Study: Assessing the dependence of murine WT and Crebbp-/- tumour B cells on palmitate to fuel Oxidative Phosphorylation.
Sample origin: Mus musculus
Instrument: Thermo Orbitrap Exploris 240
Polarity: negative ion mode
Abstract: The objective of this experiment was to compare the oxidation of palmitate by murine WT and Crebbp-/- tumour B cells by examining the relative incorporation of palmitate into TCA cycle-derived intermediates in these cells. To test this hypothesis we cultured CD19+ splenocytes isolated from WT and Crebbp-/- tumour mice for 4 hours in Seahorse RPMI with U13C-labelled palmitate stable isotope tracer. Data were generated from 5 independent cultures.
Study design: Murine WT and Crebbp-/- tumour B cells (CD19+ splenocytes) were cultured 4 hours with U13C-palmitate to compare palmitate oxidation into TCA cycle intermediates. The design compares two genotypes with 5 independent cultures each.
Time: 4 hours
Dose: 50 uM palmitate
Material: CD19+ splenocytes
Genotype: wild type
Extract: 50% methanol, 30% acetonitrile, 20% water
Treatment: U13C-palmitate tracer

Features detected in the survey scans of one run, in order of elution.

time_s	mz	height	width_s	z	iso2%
1332	194.940	3.4e4	32	-	-
1338	79.957	6.7e4	216	-	-
1339	237.124	7.1e5	12	-	-
1342	166.050	3.5e4	21	-	-
1344	166.057	9.6e4	4	-	-
1345	106.041	9.2e4	8	-	-
1352	166.051	4.4e4	11	-	-
1353	80.965	7.2e5	10	-	-
1353	74.025	9.7e4	75	-	-
1356	237.124	7.1e5	10	-	-
1360	165.058	9.6e4	17	-	-
1363	80.965	7.1e5	6	-	-
1363	166.051	3.8e4	9	-	-
1367	166.059	3.8e4	38	-	-
1368	232.925	1.4e5	4	-	-
1368	165.058	1.0e5	8	-	-
1368	366.035	6.2e4	7	-	-
1368	194.940	3.3e4	9	-	-
1371	237.124	7.1e5	7	-	-
